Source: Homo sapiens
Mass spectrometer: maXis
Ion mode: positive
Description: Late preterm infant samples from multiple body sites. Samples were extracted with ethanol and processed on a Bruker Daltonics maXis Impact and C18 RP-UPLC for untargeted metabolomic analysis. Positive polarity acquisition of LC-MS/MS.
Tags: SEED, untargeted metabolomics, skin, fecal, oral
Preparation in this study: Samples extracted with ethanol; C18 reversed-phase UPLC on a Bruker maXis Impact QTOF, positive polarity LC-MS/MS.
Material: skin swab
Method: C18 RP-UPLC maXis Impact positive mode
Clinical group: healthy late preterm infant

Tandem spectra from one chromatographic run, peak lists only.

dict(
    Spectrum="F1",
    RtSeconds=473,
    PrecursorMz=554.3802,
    mzs=[554.381,552.378,551.873,551.824,551.376,551.321,337.109,89.063],
    intensities=[999,26,19,17,41,16,17,18]
)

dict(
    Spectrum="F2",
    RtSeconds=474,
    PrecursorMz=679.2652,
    mzs=[677.494,367.151,366.146,365.143,338.114,337.111],
    intensities=[632,36,224,999,93,443]
)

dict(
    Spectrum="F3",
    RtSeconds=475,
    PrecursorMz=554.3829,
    mzs=[554.382,552.386,551.871,551.645,551.375,447.315,337.108,133.087],
    intensities=[999,32,36,28,71,16,35,17]
)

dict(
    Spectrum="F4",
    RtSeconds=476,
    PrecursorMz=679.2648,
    mzs=[677.494,366.146,365.143,338.114,337.111],
    intensities=[332,175,999,104,489]
)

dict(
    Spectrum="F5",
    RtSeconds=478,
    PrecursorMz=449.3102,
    mzs=[449.310,447.303],
    intensities=[999,33]
)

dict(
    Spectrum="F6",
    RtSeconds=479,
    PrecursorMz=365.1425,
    mzs=[365.142,243.102,105.035],
    intensities=[999,109,70]
)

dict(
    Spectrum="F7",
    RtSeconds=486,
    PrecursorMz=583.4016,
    mzs=[583.403,581.401,581.300,580.389,563.394,558.024,337.109,313.201,133.085,117.093],
    intensities=[999,15,28,26,11,31,17,18,10,12]
)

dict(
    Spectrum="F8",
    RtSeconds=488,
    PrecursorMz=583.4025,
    mzs=[583.401,581.352,581.011,580.894,580.395,558.021,365.139,267.161,233.179,117.091],
    intensities=[999,21,10,18,19,22,10,10,11,12]
)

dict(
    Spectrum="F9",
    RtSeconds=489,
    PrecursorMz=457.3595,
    mzs=[457.358,455.359,440.372,439.362,437.350,422.357,421.358,403.346,175.153,149.063],
    intensities=[999,197,20,31,61,30,96,22,25,30]
)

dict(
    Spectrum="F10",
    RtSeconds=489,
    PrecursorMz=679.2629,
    mzs=[677.490,367.148,366.146,365.141,338.115,337.109],
    intensities=[38,31,230,999,109,451]
)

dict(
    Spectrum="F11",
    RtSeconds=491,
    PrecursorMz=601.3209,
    mzs=[601.321,546.260,545.258,527.246,501.268,499.252,471.182,315.102,259.038,179.070],
    intensities=[999,41,156,138,43,93,90,325,117,94]
)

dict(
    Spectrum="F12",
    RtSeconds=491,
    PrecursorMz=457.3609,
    mzs=[457.358,455.362,437.350,422.359,421.355,341.287,217.037,199.026,153.020,127.043],
    intensities=[999,116,66,32,68,35,57,177,61,63]
)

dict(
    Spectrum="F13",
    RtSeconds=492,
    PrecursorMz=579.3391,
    mzs=[319.063,264.003,262.999,244.988,237.056,235.003,219.009,199.003,180.993,152.997],
    intensities=[139,93,999,194,94,369,91,90,472,86]
)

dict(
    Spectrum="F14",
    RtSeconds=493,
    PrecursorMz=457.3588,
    mzs=[457.358,455.355,437.343,217.037,199.026,153.020,149.062,127.040,109.105,109.031],
    intensities=[999,59,26,40,205,56,23,59,27,27]
)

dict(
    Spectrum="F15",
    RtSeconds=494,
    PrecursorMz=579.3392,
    mzs=[319.063,264.002,262.999,244.988,237.055,235.004,219.008,216.992,199.004,180.992],
    intensities=[135,89,999,202,95,415,97,85,86,470]
)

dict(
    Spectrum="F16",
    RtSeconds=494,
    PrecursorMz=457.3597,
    mzs=[457.357,455.346,341.285,217.033,199.026,193.160,169.014,153.020,149.065,127.040],
    intensities=[999,37,48,41,189,37,33,57,32,95]
)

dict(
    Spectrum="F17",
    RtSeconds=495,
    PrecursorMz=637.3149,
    mzs=[637.315,583.258,582.255,581.252,526.191,525.188,394.097,393.092,337.028,147.118],
    intensities=[352,58,324,999,88,316,59,317,256,66]
)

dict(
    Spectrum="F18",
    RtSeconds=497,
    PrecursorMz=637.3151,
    mzs=[637.316,583.258,582.253,581.252,526.192,525.188,469.127,393.092,337.029,147.119],
    intensities=[370,63,286,999,82,319,62,389,306,74]
)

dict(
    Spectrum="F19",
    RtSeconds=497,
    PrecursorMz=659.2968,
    mzs=[659.298,657.466,656.453,583.247,582.254,423.321,136.063],
    intensities=[999,121,38,27,20,19,36]
)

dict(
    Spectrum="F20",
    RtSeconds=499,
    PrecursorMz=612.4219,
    mzs=[612.423,609.405,609.336,389.182,315.100,269.138,259.035,180.995,179.069,117.095],
    intensities=[999,20,20,20,28,30,22,33,20,30]
)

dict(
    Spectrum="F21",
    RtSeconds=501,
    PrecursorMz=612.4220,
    mzs=[612.423,610.352,609.412,609.343,561.252,389.175,315.097,269.138,180.992,179.070],
    intensities=[999,15,16,19,20,15,30,18,14,14]
)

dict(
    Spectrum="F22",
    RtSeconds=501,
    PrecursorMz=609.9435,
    mzs=[607.417,563.381,505.349,417.241,389.254,365.144,283.265,180.991,175.134,117.094],
    intensities=[424,412,595,530,640,388,367,747,730,999]
)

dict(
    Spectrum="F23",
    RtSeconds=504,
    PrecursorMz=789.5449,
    mzs=[789.547,786.529,552.330,551.332,476.324,475.324,445.235,365.145,337.109,310.288],
    intensities=[999,19,28,30,16,24,24,23,57,26]
)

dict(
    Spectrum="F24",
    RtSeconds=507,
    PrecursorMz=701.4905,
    mzs=[701.492,699.459,625.369,365.142,310.290,309.279,117.093],
    intensities=[999,11,7,33,8,9,12]
)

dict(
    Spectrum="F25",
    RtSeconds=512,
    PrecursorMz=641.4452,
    mzs=[641.443,639.891,639.416,638.443,505.344,337.109,326.203,325.204,325.156,117.092],
    intensities=[999,10,22,12,12,51,18,76,12,14]
)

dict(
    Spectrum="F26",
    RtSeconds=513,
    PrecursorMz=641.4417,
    mzs=[641.442,639.392,447.297,338.114,337.109,326.205,325.204,186.127,175.135,117.094],
    intensities=[999,21,10,10,35,10,58,8,14,12]
)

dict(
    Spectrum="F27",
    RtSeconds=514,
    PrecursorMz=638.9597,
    mzs=[621.431,563.382,447.304,389.254,337.106,326.207,325.202,310.289,309.282,117.092],
    intensities=[224,309,344,344,676,197,999,246,547,563]
)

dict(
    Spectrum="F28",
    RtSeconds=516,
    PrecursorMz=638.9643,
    mzs=[637.410,621.430,563.386,389.265,337.111,331.207,325.202,309.280,175.136,117.091],
    intensities=[247,172,184,312,999,199,803,242,344,351]
)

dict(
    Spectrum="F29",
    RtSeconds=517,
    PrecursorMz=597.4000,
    mzs=[597.399,595.880,595.359,337.107,281.134,261.134],
    intensities=[999,50,80,60,45,59]
)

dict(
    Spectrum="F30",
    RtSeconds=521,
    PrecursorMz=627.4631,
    mzs=[625.045,624.042,621.424,542.020,445.284,389.259,387.246,311.187,117.094,115.078],
    intensities=[147,999,51,95,62,77,50,60,90,240]
)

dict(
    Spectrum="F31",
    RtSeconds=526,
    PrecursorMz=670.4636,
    mzs=[670.463,668.396,667.518,667.424,447.297,389.255,365.137,331.214,186.127,175.134],
    intensities=[999,10,16,16,11,15,20,12,8,11]
)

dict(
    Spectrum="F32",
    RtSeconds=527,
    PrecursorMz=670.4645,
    mzs=[670.464,668.424,667.476,667.419,621.423,447.299,389.258,365.136,175.131,117.093],
    intensities=[999,10,8,10,8,10,15,9,8,15]
)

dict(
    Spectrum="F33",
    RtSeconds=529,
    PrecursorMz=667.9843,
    mzs=[665.498,664.470,563.382,505.343,447.299,389.257,365.140,325.202,233.178,157.103],
    intensities=[914,605,556,779,999,783,733,663,856,544]
)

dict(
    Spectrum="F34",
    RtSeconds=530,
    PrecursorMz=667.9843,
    mzs=[665.495,664.474,505.341,459.324,447.305,407.206,365.140,325.200,117.093,115.076],
    intensities=[438,391,548,401,695,448,999,344,521,618]
)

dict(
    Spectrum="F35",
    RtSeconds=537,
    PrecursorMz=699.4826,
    mzs=[699.485,679.467,563.372,447.292,389.259,337.113,313.199,186.129,175.133,117.092],
    intensities=[999,11,10,10,13,19,11,22,12,34]
)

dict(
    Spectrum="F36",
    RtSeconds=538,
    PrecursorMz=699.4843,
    mzs=[699.484,622.429,621.423,563.380,505.344,447.297,389.253,186.127,175.132,117.093],
    intensities=[999,6,9,10,24,15,16,8,12,15]
)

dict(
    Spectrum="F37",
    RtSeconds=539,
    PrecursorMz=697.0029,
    mzs=[695.480,679.474,621.425,563.377,505.340,447.298,389.253,186.122,157.104,117.094],
    intensities=[637,426,502,490,923,999,669,453,428,613]
)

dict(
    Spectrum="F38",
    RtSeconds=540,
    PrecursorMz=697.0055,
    mzs=[695.480,679.477,621.430,505.337,447.296,389.255,371.243,186.123,175.135,117.092],
    intensities=[418,415,390,999,826,508,341,480,427,713]
)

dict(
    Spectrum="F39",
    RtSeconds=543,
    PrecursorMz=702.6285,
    mzs=[700.987,700.486,699.985,699.483,698.980,665.604,401.358,385.334,384.330,365.139],
    intensities=[108,361,686,999,108,200,246,177,578,102]
)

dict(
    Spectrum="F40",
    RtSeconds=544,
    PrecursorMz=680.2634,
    mzs=[677.952,677.451,367.146,366.143,365.140,338.111,337.108,175.135,117.092,108.088],
    intensities=[57,88,41,166,999,67,471,40,51,43]
)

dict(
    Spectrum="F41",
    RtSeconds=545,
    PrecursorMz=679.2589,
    mzs=[677.451,646.641,645.634,381.386,366.142,365.140,338.112,337.108,117.092,115.077],
    intensities=[90,46,127,114,217,999,78,434,51,37]
)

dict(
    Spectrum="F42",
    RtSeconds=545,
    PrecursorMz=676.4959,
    mzs=[645.635,381.389,366.142,365.139,338.110,337.107,117.092,115.077,108.086],
    intensities=[77,71,136,999,55,371,52,56,36]
)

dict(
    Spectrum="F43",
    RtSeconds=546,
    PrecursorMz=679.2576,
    mzs=[677.450,646.639,645.635,382.391,381.387,366.143,365.139,338.110,337.108],
    intensities=[77,44,175,35,139,172,999,96,476]
)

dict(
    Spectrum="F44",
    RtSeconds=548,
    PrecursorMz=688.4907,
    mzs=[686.480,685.958,685.461,684.961,684.454,679.473,661.957,445.279,387.239,115.076],
    intensities=[50,254,751,999,119,60,68,80,133,129]
)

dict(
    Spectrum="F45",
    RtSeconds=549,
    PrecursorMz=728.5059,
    mzs=[728.504,726.837,726.507,726.170,725.839,725.499,724.979,447.297,233.178,117.089],
    intensities=[999,17,69,118,170,164,16,17,16,15]
)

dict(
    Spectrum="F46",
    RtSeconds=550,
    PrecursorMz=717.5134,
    mzs=[679.471,621.427,563.383,505.338,447.296,389.254,186.125,175.134,157.124,117.092],
    intensities=[411,490,478,731,999,627,321,716,291,604]
)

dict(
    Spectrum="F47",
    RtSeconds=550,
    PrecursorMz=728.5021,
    mzs=[728.504,726.844,726.507,726.172,725.835,725.503,563.386,447.297,186.127,117.092],
    intensities=[999,14,42,58,97,89,13,20,13,21]
)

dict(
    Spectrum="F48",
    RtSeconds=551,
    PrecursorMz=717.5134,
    mzs=[679.469,621.425,563.385,505.339,447.296,389.256,313.202,233.177,175.136,117.093],
    intensities=[413,529,535,657,999,681,310,420,569,859]
)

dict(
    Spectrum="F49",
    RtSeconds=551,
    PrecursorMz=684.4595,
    mzs=[684.459,661.951,646.635,645.635,382.392,381.388,367.149,366.139,365.142,338.113],
    intensities=[999,57,125,169,73,200,70,58,48,52]
)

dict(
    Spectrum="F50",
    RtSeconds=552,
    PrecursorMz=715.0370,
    mzs=[679.465,621.423,563.383,505.340,447.296,389.256,331.212,175.134,117.092,115.076],
    intensities=[433,551,695,809,999,751,391,714,662,371]
)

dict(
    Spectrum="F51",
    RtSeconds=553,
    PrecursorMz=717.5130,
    mzs=[679.464,621.424,563.383,505.341,447.296,389.255,233.176,175.133,117.092,115.076],
    intensities=[506,494,806,999,994,990,426,565,971,478]
)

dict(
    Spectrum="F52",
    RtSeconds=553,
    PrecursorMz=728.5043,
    mzs=[728.504,726.507,726.169,725.835,725.502,563.384,505.342,447.294,337.111,117.093],
    intensities=[999,30,48,75,79,14,13,17,29,19]
)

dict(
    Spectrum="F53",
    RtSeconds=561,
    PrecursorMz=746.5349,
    mzs=[679.467,621.422,563.382,505.338,447.297,389.253,233.175,175.134,157.104,117.092],
    intensities=[559,768,811,929,999,742,474,827,516,710]
)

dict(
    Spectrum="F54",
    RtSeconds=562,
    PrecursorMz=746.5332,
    mzs=[737.510,679.467,621.424,563.384,505.341,447.296,389.254,186.125,175.135,117.092],
    intensities=[418,504,701,765,785,999,794,387,648,867]
)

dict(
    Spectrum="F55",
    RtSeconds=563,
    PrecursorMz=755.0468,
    mzs=[737.499,679.475,621.422,563.381,505.338,447.297,389.254,331.213,157.105,117.091],
    intensities=[416,654,529,488,999,811,608,682,564,753]
)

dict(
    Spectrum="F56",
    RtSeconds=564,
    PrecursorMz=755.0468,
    mzs=[679.477,621.427,563.388,505.339,447.298,389.254,233.178,186.127,175.134,117.093],
    intensities=[451,740,999,761,747,887,595,834,413,990]
)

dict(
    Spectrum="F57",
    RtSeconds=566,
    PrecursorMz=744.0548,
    mzs=[737.508,679.467,621.425,563.381,505.338,447.296,389.256,175.133,117.091,115.076],
    intensities=[483,471,713,782,980,999,871,785,886,868]
)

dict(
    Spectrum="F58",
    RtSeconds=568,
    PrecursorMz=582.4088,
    mzs=[582.406,580.357,579.362,558.020],
    intensities=[999,62,107,160]
)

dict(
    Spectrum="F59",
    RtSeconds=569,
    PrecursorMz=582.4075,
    mzs=[582.408,580.361,579.364,558.020,475.994],
    intensities=[999,42,53,107,22]
)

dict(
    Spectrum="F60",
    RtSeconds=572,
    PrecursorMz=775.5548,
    mzs=[737.503,679.462,621.423,563.380,505.337,447.297,389.254,233.177,175.134,117.092],
    intensities=[385,539,576,616,654,999,649,484,497,733]
)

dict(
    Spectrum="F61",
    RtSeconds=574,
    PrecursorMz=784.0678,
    mzs=[737.506,679.466,563.376,505.340,447.298,389.256,186.127,175.132,157.104,117.092],
    intensities=[659,669,699,999,919,819,622,563,669,927]
)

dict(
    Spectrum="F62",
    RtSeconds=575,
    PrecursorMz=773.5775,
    mzs=[737.508,679.465,621.423,563.381,505.341,447.296,389.253,186.126,175.134,117.092],
    intensities=[518,689,735,827,856,960,999,450,703,956]
)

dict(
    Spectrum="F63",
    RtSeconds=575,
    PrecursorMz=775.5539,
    mzs=[737.506,679.466,621.424,563.383,505.339,447.296,389.253,186.125,175.134,117.091],
    intensities=[455,645,698,866,895,999,964,399,785,876]
)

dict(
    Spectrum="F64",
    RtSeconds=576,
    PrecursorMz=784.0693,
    mzs=[737.507,679.466,621.423,563.383,505.339,447.297,389.255,175.135,157.103,117.093],
    intensities=[605,740,547,807,999,950,756,549,430,572]
)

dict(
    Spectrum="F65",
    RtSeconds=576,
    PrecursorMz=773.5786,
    mzs=[737.509,679.468,621.423,563.380,505.340,447.296,389.255,175.134,157.105,117.092],
    intensities=[583,532,853,788,986,999,991,596,486,924]
)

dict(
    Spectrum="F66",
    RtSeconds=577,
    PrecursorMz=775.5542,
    mzs=[737.505,679.465,621.424,563.380,505.337,447.298,389.254,175.134,117.092,115.077],
    intensities=[429,594,712,777,927,925,882,682,999,598]
)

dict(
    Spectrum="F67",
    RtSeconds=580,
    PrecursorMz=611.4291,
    mzs=[611.428,558.028,424.373,423.370],
    intensities=[999,23,22,50]
)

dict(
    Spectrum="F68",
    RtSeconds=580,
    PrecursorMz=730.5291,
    mzs=[728.993,728.473,727.977,727.478,621.416,175.135,137.107,117.091,115.077,108.086],
    intensities=[164,324,999,894,134,208,171,263,140,182]
)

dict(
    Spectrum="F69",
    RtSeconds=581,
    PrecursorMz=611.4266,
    mzs=[611.428,423.365,337.116],
    intensities=[999,34,14]
)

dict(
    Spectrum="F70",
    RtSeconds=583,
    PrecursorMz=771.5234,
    mzs=[771.519,679.467,621.411,505.334,447.293,389.256,233.173,117.091,115.075,87.044],
    intensities=[999,74,58,114,88,80,61,106,89,78]
)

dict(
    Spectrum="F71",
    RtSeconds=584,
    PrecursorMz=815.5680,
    mzs=[815.566,621.424,563.382,505.341,447.299,389.253,337.107,233.177,157.122,117.092],
    intensities=[999,14,18,19,15,17,12,12,11,16]
)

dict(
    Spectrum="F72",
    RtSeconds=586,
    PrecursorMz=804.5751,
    mzs=[737.511,679.467,621.423,563.381,505.339,447.295,389.255,186.125,175.134,117.092],
    intensities=[480,616,753,847,910,970,999,418,621,815]
)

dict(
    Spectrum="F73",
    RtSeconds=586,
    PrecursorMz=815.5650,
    mzs=[815.566,795.549,737.509,679.462,621.422,563.381,505.336,447.296,389.253,186.125],
    intensities=[999,11,9,14,21,17,22,21,12,10]
)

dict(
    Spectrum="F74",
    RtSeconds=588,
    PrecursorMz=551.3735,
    mzs=[551.373,483.236,307.104,261.138,249.071,249.046,232.113,204.091,203.093,174.076],
    intensities=[999,52,59,73,79,69,77,56,66,84]
)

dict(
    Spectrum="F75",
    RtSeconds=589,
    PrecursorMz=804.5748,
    mzs=[737.509,679.466,621.422,563.381,505.338,447.294,389.253,233.176,175.134,117.092],
    intensities=[441,552,788,678,910,999,784,393,504,752]
)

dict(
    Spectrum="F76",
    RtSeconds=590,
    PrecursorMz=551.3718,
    mzs=[551.374,365.150,261.141,249.061,247.050,233.114,232.119,174.072,155.078,154.056],
    intensities=[999,80,91,48,69,90,110,126,54,91]
)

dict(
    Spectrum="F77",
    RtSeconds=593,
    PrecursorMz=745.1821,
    mzs=[745.183,737.504,554.883,554.384,467.309,232.113,175.135,174.076,157.125,117.092],
    intensities=[999,40,42,28,41,34,29,27,32,64]
)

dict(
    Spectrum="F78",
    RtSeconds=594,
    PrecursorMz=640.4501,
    mzs=[640.449,337.106,325.203,117.092],
    intensities=[999,39,46,32]
)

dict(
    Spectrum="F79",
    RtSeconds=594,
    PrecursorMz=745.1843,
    mzs=[745.183,737.516,679.458,496.331,447.298,409.268,380.245,117.091,115.076,87.046],
    intensities=[999,23,20,22,25,39,20,21,22,20]
)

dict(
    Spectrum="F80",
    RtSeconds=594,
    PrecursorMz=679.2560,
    mzs=[677.409,366.141,365.139,338.108,337.107],
    intensities=[31,204,999,120,447]
)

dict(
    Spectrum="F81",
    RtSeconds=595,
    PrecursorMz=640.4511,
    mzs=[640.448,337.108,325.197],
    intensities=[999,43,35]
)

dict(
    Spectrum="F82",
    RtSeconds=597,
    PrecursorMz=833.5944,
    mzs=[679.468,621.422,563.379,505.334,447.297,389.253,233.177,175.133,157.123,117.092],
    intensities=[619,539,722,677,999,659,449,522,457,628]
)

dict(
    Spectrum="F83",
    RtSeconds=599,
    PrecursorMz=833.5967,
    mzs=[737.508,679.463,621.424,563.382,505.338,447.294,389.253,186.125,175.133,117.092],
    intensities=[645,639,636,982,999,828,789,621,750,786]
)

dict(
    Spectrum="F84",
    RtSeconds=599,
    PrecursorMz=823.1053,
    mzs=[233.174,175.135,166.131,157.123,137.108,117.092,115.075,108.087,99.082,87.046],
    intensities=[420,999,209,490,382,974,425,821,294,237]
)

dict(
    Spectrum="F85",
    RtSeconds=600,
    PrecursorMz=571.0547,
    mzs=[571.055,541.275,447.291,389.255,290.156,249.065,204.090,203.095,174.072,155.078],
    intensities=[999,18,22,19,22,54,36,21,71,23]
)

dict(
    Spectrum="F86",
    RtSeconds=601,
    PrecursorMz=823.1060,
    mzs=[233.175,175.133,166.129,157.123,137.108,117.092,115.076,108.087,99.082,87.046],
    intensities=[339,935,249,508,292,999,528,850,271,189]
)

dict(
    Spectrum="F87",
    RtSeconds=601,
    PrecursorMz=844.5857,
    mzs=[844.586,679.468,621.430,563.377,505.339,447.289,389.254,337.109,186.125,117.092],
    intensities=[999,21,19,15,27,17,17,14,22,20]
)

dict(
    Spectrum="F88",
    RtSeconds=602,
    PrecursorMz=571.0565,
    mzs=[571.054,539.282,337.108,249.062,247.048,203.093,175.074,174.069,117.093,115.078],
    intensities=[999,18,28,46,23,34,20,23,25,19]
)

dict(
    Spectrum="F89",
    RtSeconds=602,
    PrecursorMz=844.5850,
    mzs=[844.585,680.482,621.421,563.380,505.336,447.296,389.253,337.101,186.125,117.090],
    intensities=[999,16,18,19,19,20,20,16,17,19]
)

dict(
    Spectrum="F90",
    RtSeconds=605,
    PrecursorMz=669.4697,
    mzs=[669.471,667.412,365.136,337.105,325.197],
    intensities=[999,100,42,32,33]
)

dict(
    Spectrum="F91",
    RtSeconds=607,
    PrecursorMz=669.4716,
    mzs=[669.471,667.415,366.148,365.134,325.197],
    intensities=[999,113,22,37,44]
)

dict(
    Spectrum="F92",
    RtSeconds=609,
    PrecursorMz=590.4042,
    mzs=[590.403,559.025,409.263,389.260,313.195,310.311,261.136,249.063,203.096],
    intensities=[999,24,19,20,19,20,21,18,18]
)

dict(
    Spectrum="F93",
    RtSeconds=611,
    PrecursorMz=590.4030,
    mzs=[590.403,389.250,261.138,249.061,232.115,209.031,204.092,175.070,174.071,155.078],
    intensities=[999,20,15,17,20,13,14,14,28,19]
)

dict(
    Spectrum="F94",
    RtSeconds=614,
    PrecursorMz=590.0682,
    mzs=[590.069,563.382,505.344,249.064,233.109,232.112,203.093,175.072,174.069,155.080],
    intensities=[999,16,21,24,23,19,25,19,16,19]
)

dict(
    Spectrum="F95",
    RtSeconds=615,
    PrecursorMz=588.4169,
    mzs=[586.049,559.024,558.019,475.997,261.134,249.067,232.115,203.093,175.072,174.073],
    intensities=[334,148,999,172,161,181,225,348,187,376]
)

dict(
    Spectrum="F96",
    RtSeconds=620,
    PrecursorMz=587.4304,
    mzs=[559.026,558.022,475.990,455.986,393.974,175.134,174.072,117.092,115.074,99.081],
    intensities=[154,999,150,100,121,300,152,351,193,173]
)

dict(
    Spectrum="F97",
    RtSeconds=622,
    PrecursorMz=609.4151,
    mzs=[609.414,563.376,438.285,262.135,233.112,232.116,204.089,203.095,174.073,155.077],
    intensities=[999,17,19,16,18,21,16,14,19,19]
)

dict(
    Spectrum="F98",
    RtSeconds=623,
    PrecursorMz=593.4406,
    mzs=[563.384,505.334,447.295,389.253,175.133,157.123,137.106,117.092,108.087,87.045],
    intensities=[463,631,610,531,488,559,356,766,999,463]
)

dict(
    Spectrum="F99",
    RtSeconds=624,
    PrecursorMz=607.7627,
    mzs=[563.386,505.340,447.293,438.288,409.269,389.251,262.135,232.115,203.096,174.071],
    intensities=[533,568,840,590,704,628,571,999,634,615]
)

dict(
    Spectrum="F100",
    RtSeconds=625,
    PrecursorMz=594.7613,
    mzs=[563.378,505.337,447.296,389.254,175.133,157.123,137.107,117.092,108.086,87.045],
    intensities=[489,602,692,579,730,509,609,818,999,497]
)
